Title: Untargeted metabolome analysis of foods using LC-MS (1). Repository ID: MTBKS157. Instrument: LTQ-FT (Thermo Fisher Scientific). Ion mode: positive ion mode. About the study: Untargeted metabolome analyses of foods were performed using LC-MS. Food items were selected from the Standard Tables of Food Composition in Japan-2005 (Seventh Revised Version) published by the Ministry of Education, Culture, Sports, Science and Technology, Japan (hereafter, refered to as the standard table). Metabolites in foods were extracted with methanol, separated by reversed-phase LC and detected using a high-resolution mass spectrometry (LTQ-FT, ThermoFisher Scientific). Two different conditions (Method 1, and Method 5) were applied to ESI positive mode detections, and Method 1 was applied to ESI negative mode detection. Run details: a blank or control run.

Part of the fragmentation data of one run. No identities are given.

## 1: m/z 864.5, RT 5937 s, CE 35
307.5 : 5
352.3 : 8
415.2 : 12
505.1 : 9
514.5 : 23
697.5 : 9
743.2 : 30
795.3 : 27
831.5 : 6
847.3 : 100

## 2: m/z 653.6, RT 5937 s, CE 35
265.5 : 29
266.9 : 30
328.9 : 44
383.6 : 61
543.8 : 35
583.2 : 29
604.6 : 41
608.3 : 54
622.5 : 38
635.2 : 100

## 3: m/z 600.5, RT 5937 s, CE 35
257.0 : 10
272.1 : 9
283.7 : 6
375.4 : 10
479.1 : 21
583.2 : 100

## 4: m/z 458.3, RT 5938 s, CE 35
207.0 : 23
370.2 : 88
371.7 : 100
408.4 : 82
409.4 : 73
421.9 : 20
426.4 : 64
427.1 : 45
440.1 : 26
441.2 : 42

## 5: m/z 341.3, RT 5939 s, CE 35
138.9 : 6
163.1 : 8
267.0 : 6
305.4 : 8
323.4 : 100

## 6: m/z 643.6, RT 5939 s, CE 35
295.3 : 22
326.9 : 10
387.2 : 6
419.4 : 4
517.4 : 14
523.3 : 37
627.2 : 100

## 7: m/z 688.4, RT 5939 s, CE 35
461.9 : 22
567.2 : 85
671.1 : 100

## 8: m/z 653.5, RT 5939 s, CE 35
229.0 : 81
313.2 : 80
389.4 : 60
401.4 : 47
425.7 : 45
522.7 : 27
541.0 : 50
597.4 : 90
609.1 : 36
635.6 : 100

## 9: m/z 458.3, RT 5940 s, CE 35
137.9 : 41
183.1 : 21
235.1 : 31
289.5 : 57
367.4 : 51
409.1 : 42
427.4 : 100
439.5 : 18
440.3 : 64
441.3 : 48

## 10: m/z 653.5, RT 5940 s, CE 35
319.0 : 8
343.4 : 35
443.3 : 100
523.3 : 24
599.7 : 55
617.7 : 37

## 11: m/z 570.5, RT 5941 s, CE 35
267.5 : 4
272.9 : 4
331.3 : 11
353.3 : 4
371.4 : 6
441.4 : 4
466.1 : 5
528.8 : 5
538.6 : 5
553.4 : 100

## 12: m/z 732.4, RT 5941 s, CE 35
373.3 : 10
512.0 : 13
611.1 : 80
686.9 : 46
714.9 : 98
715.5 : 100

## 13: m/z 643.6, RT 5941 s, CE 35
278.9 : 14
496.3 : 10
523.1 : 53
528.0 : 11
591.1 : 9
603.1 : 22
627.1 : 100

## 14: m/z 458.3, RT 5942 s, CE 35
137.3 : 48
161.1 : 20
173.1 : 67
207.2 : 43
303.4 : 100
369.4 : 50
409.0 : 22
413.1 : 97
427.5 : 21
440.3 : 89

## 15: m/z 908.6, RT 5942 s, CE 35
355.3 : 34
405.6 : 32
681.4 : 81
741.0 : 100
891.5 : 34

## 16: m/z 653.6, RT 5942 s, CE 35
215.0 : 20
309.2 : 100
479.8 : 41
541.5 : 20
567.5 : 43
599.4 : 93

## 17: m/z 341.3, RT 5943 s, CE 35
120.9 : 5
201.0 : 8
211.2 : 7
229.4 : 5
272.0 : 5
322.7 : 5
323.3 : 100

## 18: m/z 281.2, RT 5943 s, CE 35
108.9 : 23
111.3 : 13
115.0 : 25
150.8 : 23
157.0 : 11
171.3 : 16
225.1 : 19
239.5 : 17
247.4 : 54
265.2 : 100

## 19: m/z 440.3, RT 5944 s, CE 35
128.8 : 13
146.5 : 12
169.0 : 13
245.2 : 22
296.3 : 17
336.1 : 20
353.2 : 13
397.3 : 14
422.2 : 100
423.5 : 16

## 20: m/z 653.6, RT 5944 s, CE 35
341.4 : 34
359.5 : 66
373.4 : 60
383.5 : 50
401.5 : 79
455.4 : 46
486.5 : 36
583.5 : 61
591.6 : 58
635.3 : 100

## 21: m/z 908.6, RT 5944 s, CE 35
329.4 : 13
441.3 : 7
683.5 : 28
687.7 : 10
699.2 : 15
787.5 : 25
850.2 : 11
890.5 : 39
891.5 : 100
908.8 : 23

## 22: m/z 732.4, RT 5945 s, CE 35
225.2 : 15
226.3 : 17
311.1 : 45
417.1 : 8
503.7 : 19
521.1 : 9
611.1 : 57
611.7 : 16
713.7 : 34
715.3 : 100

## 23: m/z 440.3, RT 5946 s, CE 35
159.0 : 42
187.1 : 44
293.2 : 26
310.3 : 22
325.2 : 27
399.4 : 82
404.9 : 26
422.1 : 100
423.4 : 32
428.5 : 22

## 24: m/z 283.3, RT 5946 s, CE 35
120.9 : 10
149.3 : 15
165.3 : 16
184.7 : 15
208.0 : 24
223.6 : 25
241.7 : 23
246.8 : 12
248.2 : 33
265.4 : 100

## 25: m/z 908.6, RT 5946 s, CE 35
377.3 : 7
567.3 : 15
609.1 : 27
699.6 : 11
787.6 : 21
891.2 : 100

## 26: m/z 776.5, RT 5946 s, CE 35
285.0 : 91
419.0 : 32
655.3 : 100
759.5 : 36
760.9 : 31

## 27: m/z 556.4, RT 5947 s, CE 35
227.1 : 15
301.3 : 26
308.7 : 10
331.0 : 25
332.7 : 10
364.2 : 14
435.0 : 30
495.3 : 15
526.7 : 6
539.2 : 100

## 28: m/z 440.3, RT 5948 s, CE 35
161.3 : 18
223.4 : 20
277.4 : 18
308.3 : 12
339.4 : 24
347.5 : 37
398.7 : 19
422.1 : 100
425.4 : 11
440.4 : 21

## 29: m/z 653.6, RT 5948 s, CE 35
251.6 : 15
254.8 : 29
385.4 : 19
453.7 : 52
471.8 : 15
581.2 : 18
597.2 : 16
599.9 : 18
607.3 : 19
635.5 : 100

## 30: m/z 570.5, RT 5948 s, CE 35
227.3 : 11
257.4 : 13
279.0 : 11
330.6 : 20
371.4 : 9
477.0 : 23
509.4 : 12
539.3 : 36
552.6 : 34
553.5 : 100

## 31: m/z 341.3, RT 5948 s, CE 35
130.9 : 7
136.9 : 5
163.1 : 5
205.2 : 13
213.0 : 13
245.4 : 8
323.3 : 100

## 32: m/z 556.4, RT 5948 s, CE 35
196.9 : 36
227.3 : 19
371.4 : 29
412.6 : 15
435.2 : 29
451.5 : 14
510.2 : 20
519.5 : 15
538.7 : 47
539.5 : 100

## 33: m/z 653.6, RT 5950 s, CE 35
397.2 : 17
401.3 : 35
425.5 : 24
439.4 : 28
443.4 : 15
471.5 : 14
583.5 : 16
595.3 : 17
622.5 : 15
635.9 : 100

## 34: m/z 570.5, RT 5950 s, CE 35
223.3 : 7
311.2 : 8
346.2 : 6
371.1 : 28
380.3 : 8
464.9 : 7
521.0 : 8
528.8 : 11
539.3 : 9
553.2 : 100

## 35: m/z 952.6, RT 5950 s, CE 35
447.3 : 13
831.2 : 43
847.4 : 8
883.6 : 43
891.6 : 10
935.0 : 100
935.7 : 22
937.2 : 10

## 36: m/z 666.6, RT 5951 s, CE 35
197.9 : 25
295.5 : 100
312.2 : 26
321.4 : 8
371.1 : 15
513.7 : 37
525.4 : 10
606.7 : 12
633.7 : 13

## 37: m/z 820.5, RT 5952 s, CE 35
416.6 : 14
426.3 : 9
535.1 : 8
594.8 : 6
604.5 : 8
655.5 : 6
699.3 : 76
784.8 : 10
788.7 : 10
803.4 : 100

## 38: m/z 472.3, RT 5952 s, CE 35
158.7 : 61
192.1 : 49
247.3 : 43
341.1 : 59
419.3 : 100
422.9 : 27
454.2 : 40
455.2 : 49

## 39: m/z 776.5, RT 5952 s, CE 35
313.3 : 7
329.3 : 5
508.5 : 14
520.6 : 6
538.5 : 8
575.9 : 10
655.3 : 42
715.4 : 8
738.3 : 11
759.4 : 100

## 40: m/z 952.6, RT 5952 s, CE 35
329.5 : 40
350.2 : 60
447.1 : 25
462.8 : 50
549.8 : 33
685.5 : 69
831.4 : 14
934.8 : 27
935.6 : 100
937.2 : 41

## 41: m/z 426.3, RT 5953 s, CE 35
225.2 : 100

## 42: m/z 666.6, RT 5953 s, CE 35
377.9 : 16
434.8 : 25
620.0 : 8
648.6 : 100

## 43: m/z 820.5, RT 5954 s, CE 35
329.1 : 12
375.0 : 43
401.2 : 23
459.9 : 11
595.2 : 28
655.3 : 25
699.3 : 100
784.1 : 33
802.7 : 14
803.5 : 68

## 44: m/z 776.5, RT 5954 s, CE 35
315.4 : 5
329.5 : 14
496.5 : 10
591.6 : 5
655.3 : 68
732.6 : 10
757.9 : 6
759.1 : 100
759.8 : 13

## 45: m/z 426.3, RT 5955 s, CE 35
134.7 : 23
154.7 : 45
192.8 : 71
221.1 : 23
297.9 : 30
326.2 : 21
380.1 : 26
395.2 : 25
407.5 : 42
408.3 : 100

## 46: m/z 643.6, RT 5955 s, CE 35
216.6 : 100
263.2 : 17
437.1 : 42
446.9 : 45
461.1 : 21
467.9 : 65

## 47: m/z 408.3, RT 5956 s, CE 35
197.0 : 11
202.9 : 15
236.3 : 15
265.4 : 14
355.3 : 20
359.2 : 45
373.3 : 20
377.3 : 41
390.3 : 100
391.2 : 67

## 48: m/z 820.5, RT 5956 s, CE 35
415.5 : 7
477.2 : 26
546.6 : 40
595.2 : 21
655.2 : 10
699.3 : 100
784.5 : 6
790.0 : 13
803.4 : 42
820.2 : 9

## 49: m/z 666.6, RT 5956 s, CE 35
402.0 : 35
484.4 : 71
604.5 : 29
631.6 : 32
649.3 : 100
650.8 : 22

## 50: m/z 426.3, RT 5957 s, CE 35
173.3 : 51
265.3 : 29
281.3 : 36
295.1 : 23
332.4 : 37
357.3 : 100
384.9 : 25
395.4 : 54
408.2 : 83
409.0 : 64

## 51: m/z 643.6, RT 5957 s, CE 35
265.3 : 24
372.1 : 18
439.0 : 81
587.0 : 12
607.0 : 22
612.2 : 22
625.9 : 100

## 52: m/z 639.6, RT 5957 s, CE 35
189.0 : 16
371.4 : 13
373.1 : 16
389.2 : 84
406.6 : 16
449.4 : 28
470.1 : 27
583.6 : 12
611.5 : 27
621.6 : 100

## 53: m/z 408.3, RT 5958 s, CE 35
127.1 : 11
139.3 : 10
151.0 : 11
320.3 : 16
365.3 : 13
373.2 : 26
374.2 : 10
377.3 : 28
390.0 : 36
391.0 : 100

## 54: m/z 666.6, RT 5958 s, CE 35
197.5 : 34
341.0 : 18
389.5 : 13
469.6 : 59
481.4 : 24
528.3 : 24
575.4 : 31
623.8 : 28
649.1 : 29
649.7 : 100

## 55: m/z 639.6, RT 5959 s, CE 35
227.4 : 12
261.3 : 8
287.3 : 13
378.5 : 39
387.3 : 24
389.4 : 100
407.1 : 59
611.8 : 24
621.5 : 73
624.1 : 18

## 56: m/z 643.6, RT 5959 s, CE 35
370.1 : 17
382.7 : 21
512.4 : 19
567.3 : 69
572.9 : 38
589.7 : 21
598.2 : 27
607.8 : 100
625.7 : 19

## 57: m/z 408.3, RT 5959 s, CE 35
119.1 : 47
189.1 : 33
343.0 : 25
359.4 : 65
362.6 : 35
363.9 : 73
374.4 : 39
390.3 : 100
391.4 : 32
393.8 : 24

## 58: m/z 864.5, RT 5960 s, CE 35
329.5 : 40
371.1 : 14
477.1 : 14
633.4 : 18
639.4 : 9
701.7 : 18
743.3 : 42
801.5 : 30
828.3 : 25
847.3 : 100

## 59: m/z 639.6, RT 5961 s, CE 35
389.1 : 100
407.1 : 19
467.5 : 19
507.6 : 16
551.9 : 10
563.1 : 13
581.2 : 21
583.4 : 12
621.8 : 30
639.8 : 16

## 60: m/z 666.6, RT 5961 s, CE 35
279.1 : 21
429.5 : 30
439.6 : 100
567.5 : 61
623.8 : 53

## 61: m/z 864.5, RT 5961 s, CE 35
265.1 : 21
355.6 : 18
445.6 : 39
479.1 : 23
551.5 : 17
567.5 : 19
654.8 : 13
742.7 : 15
743.4 : 100
847.3 : 71

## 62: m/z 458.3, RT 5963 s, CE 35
150.9 : 42
161.9 : 56
206.0 : 26
207.2 : 20
339.2 : 81
367.3 : 15
405.2 : 45
423.0 : 100
427.5 : 98
441.7 : 78

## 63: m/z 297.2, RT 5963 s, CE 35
197.0 : 8
237.1 : 4
239.1 : 14
255.4 : 5
279.2 : 100

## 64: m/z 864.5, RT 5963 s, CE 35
381.3 : 7
431.6 : 21
477.3 : 18
707.7 : 24
755.0 : 15
847.3 : 100
847.9 : 5

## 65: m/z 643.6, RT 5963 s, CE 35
290.3 : 28
391.7 : 24
419.2 : 100
443.1 : 47
523.3 : 15
591.0 : 31
594.8 : 14
609.4 : 14
614.0 : 59
627.3 : 77

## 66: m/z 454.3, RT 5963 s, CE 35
218.3 : 41
312.2 : 17
353.1 : 16
364.0 : 29
400.7 : 19
405.2 : 40
419.0 : 33
422.9 : 30
436.3 : 100
437.1 : 35

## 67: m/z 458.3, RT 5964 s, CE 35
147.0 : 37
185.1 : 19
235.1 : 29
365.1 : 37
370.4 : 22
398.7 : 100
412.9 : 24
417.2 : 23
440.2 : 34
441.1 : 31

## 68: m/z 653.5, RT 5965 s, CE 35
271.4 : 26
331.5 : 62
401.3 : 57
407.2 : 24
411.2 : 100
415.3 : 17
429.6 : 39
597.5 : 47
625.5 : 17

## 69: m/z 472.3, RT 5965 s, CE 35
161.0 : 44
191.3 : 40
268.1 : 71
304.1 : 69
310.2 : 99
330.5 : 69
335.4 : 84
381.3 : 100
441.3 : 54
454.0 : 95

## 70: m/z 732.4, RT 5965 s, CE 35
265.3 : 15
294.8 : 8
329.1 : 14
401.1 : 10
507.3 : 11
611.3 : 87
696.5 : 8
713.7 : 7
714.3 : 10
715.3 : 100

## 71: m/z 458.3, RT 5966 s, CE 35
201.0 : 10
207.2 : 12
315.6 : 15
382.2 : 6
391.0 : 29
409.4 : 6
426.4 : 14
427.2 : 8
440.1 : 56
441.3 : 100

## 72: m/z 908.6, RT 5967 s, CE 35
371.3 : 18
415.5 : 15
477.5 : 31
521.0 : 21
583.7 : 33
618.1 : 100
683.3 : 15
708.9 : 22
787.4 : 24
891.5 : 78

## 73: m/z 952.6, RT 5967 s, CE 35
447.2 : 8
476.9 : 8
509.7 : 22
734.0 : 14
785.3 : 9
830.8 : 18
831.4 : 30
892.9 : 10
935.5 : 100
936.2 : 39

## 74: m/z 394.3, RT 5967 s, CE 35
114.8 : 36
124.9 : 22
181.1 : 46
183.0 : 51
193.3 : 37
341.3 : 29
350.3 : 32
352.8 : 30
364.4 : 27
377.5 : 100

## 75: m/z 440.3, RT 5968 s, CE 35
151.0 : 30
187.1 : 32
203.3 : 43
245.2 : 35
346.4 : 72
356.3 : 45
367.2 : 31
387.4 : 36
421.5 : 63
422.3 : 100

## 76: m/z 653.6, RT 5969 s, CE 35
352.2 : 11
369.2 : 21
415.1 : 16
441.3 : 12
455.6 : 67
471.6 : 11
521.9 : 10
600.6 : 28
635.9 : 100
636.6 : 25

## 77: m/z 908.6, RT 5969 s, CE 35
417.4 : 18
521.0 : 25
637.3 : 17
653.4 : 23
683.5 : 24
787.6 : 100
810.4 : 12
890.4 : 30
891.6 : 97

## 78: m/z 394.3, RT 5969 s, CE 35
139.1 : 39
253.9 : 55
345.0 : 74
363.4 : 100
376.4 : 41

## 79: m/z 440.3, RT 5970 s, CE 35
199.1 : 22
261.1 : 22
267.3 : 27
280.9 : 21
325.2 : 21
394.2 : 48
396.0 : 25
421.6 : 62
422.2 : 100
423.1 : 74

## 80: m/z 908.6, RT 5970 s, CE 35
270.5 : 69
327.4 : 66
368.5 : 26
593.2 : 53
787.3 : 100
829.4 : 33

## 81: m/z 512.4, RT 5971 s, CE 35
451.5 : 4
481.0 : 7
494.7 : 12
495.3 : 100

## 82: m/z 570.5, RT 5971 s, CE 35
222.0 : 10
331.0 : 10
371.5 : 12
509.5 : 9
521.5 : 12
525.9 : 11
539.0 : 26
542.2 : 11
552.9 : 39
553.5 : 100

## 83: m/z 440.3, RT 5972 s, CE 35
136.0 : 28
137.0 : 31
163.1 : 27
260.9 : 34
346.9 : 47
353.3 : 56
366.1 : 56
386.9 : 56
421.8 : 100
423.4 : 45

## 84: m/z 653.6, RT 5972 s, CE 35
178.0 : 94
383.2 : 86
385.6 : 57
401.6 : 40
479.6 : 46
485.6 : 18
589.8 : 57
599.5 : 31
635.2 : 50
637.2 : 100

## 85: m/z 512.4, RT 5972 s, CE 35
296.3 : 8
301.2 : 4
372.3 : 5
391.1 : 10
488.5 : 6
495.2 : 100

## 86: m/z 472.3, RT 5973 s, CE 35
159.0 : 17
160.9 : 16
169.1 : 100
263.3 : 37
344.3 : 15
391.3 : 44
409.4 : 23
431.3 : 61
453.8 : 28
455.2 : 45

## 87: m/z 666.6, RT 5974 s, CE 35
309.5 : 26
543.9 : 57
599.3 : 36
610.6 : 100
625.3 : 18
630.3 : 15
631.3 : 18

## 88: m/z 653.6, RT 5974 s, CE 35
229.2 : 90
319.2 : 65
327.5 : 28
364.0 : 50
439.5 : 33
477.7 : 33
505.4 : 27
625.7 : 39
635.6 : 79
637.1 : 100

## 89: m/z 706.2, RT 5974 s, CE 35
311.1 : 100
402.0 : 45
463.3 : 32
512.0 : 36
575.5 : 36
626.6 : 51
643.6 : 40
653.0 : 24
687.8 : 66

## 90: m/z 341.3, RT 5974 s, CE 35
172.9 : 7
229.1 : 5
323.2 : 100

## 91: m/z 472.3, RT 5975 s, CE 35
133.1 : 41
203.2 : 26
235.1 : 45
315.2 : 36
364.2 : 32
381.4 : 27
419.3 : 42
423.2 : 38
443.8 : 32
453.8 : 100

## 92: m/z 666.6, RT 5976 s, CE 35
376.4 : 39
596.3 : 100

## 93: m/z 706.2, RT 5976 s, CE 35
225.1 : 23
426.6 : 16
646.7 : 35
653.3 : 47
670.8 : 43
688.3 : 100

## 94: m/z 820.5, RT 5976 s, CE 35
296.2 : 81
355.3 : 11
477.1 : 16
551.4 : 13
615.3 : 14
699.4 : 65
735.3 : 14
803.2 : 100

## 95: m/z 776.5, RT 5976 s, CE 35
329.3 : 11
460.9 : 12
523.1 : 10
548.7 : 8
551.5 : 8
642.5 : 11
655.3 : 88
727.4 : 22
758.3 : 37
759.2 : 100

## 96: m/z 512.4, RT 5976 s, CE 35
327.6 : 5
494.8 : 5
495.4 : 100

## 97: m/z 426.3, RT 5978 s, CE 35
133.0 : 26
169.1 : 20
206.3 : 15
215.1 : 23
339.1 : 35
356.7 : 25
364.5 : 50
373.5 : 22
403.2 : 57
408.0 : 100

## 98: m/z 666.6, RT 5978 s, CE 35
279.2 : 43
290.7 : 100
365.1 : 28
541.7 : 38
599.3 : 17
625.0 : 63
634.8 : 66
649.6 : 20

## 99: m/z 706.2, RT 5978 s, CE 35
326.9 : 36
406.6 : 53
425.6 : 100
583.6 : 18
611.7 : 68
619.6 : 78
630.2 : 38
650.9 : 25
675.4 : 54
688.8 : 21

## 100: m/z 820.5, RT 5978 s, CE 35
373.0 : 13
455.5 : 18
523.3 : 11
573.4 : 27
595.3 : 9
699.3 : 44
731.6 : 21
743.9 : 13
773.8 : 25
803.1 : 100
